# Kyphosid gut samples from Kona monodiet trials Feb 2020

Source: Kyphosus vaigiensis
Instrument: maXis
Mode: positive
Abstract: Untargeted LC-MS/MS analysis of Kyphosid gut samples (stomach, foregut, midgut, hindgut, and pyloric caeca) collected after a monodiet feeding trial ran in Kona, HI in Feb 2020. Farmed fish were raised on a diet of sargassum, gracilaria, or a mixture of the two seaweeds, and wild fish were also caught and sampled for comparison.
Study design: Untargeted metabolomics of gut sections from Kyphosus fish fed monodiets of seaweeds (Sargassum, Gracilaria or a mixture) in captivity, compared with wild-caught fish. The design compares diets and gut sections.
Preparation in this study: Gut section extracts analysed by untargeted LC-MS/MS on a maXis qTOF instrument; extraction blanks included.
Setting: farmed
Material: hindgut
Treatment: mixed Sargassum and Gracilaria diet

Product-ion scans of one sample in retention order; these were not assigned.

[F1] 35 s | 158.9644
88.0756 100
90.9755 54
114.0921 69

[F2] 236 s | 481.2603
86.0965 18
102.0531 8
120.0799 15
136.0759 8
143.1177 6
157.1338 9
158.0939 8
159.0896 6
173.1302 6
183.1142 7
191.1198 8
197.1306 7
223.1546 10
268.1722 6
324.1212 6
369.2100 6
370.1539 6
481.2660 100

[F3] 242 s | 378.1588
86.0969 4
123.0784 6
133.1025 4
135.0802 100
136.0836 12
137.0956 11
149.0958 22
157.1011 4
163.0758 16
171.1150 7
175.1126 9
181.0849 8
189.1275 11
190.0168 4
193.1226 55
194.1266 7
207.1374 8
217.1230 9
235.1342 4
288.0905 13
302.1051 7
360.1417 4

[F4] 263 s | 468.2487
120.0800 5
211.1230 3
212.1300 4
271.1404 8
283.1428 3
285.1607 23
286.1574 3
343.1670 19
344.1732 100
345.1765 22
468.2510 8

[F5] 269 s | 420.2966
236.1516 17
418.2811 3
420.2973 100

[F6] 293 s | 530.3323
137.0560 3
166.0897 3
236.1488 3
277.1793 5
512.3250 21
513.3268 5
530.3326 100

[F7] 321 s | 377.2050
104.9682 15
122.9783 9
359.1946 24
375.2216 4
377.2037 100

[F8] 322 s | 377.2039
83.0844 6
97.0992 5
104.9675 14
122.9801 13
359.1947 18
360.1975 5
375.2167 4
377.2039 100

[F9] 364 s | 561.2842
142.9387 17
144.9354 1
160.9500 1
561.2826 100

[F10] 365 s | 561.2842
142.9385 15
561.2839 100

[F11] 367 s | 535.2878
203.0549 2
401.3448 4
423.3261 4
441.3328 29
442.3364 3
459.3455 43
460.3477 3
535.2873 100

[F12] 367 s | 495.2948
86.0963 4
95.0845 2
97.0275 3
104.1062 21
119.0857 3
121.1019 3
124.9995 7
133.0998 2
161.1365 3
184.0740 100
185.0762 5
201.1606 2
236.1491 4
258.1122 3
279.1966 2
311.2585 5
391.2841 12
401.3422 7
435.2735 2
437.1940 10
438.1989 3
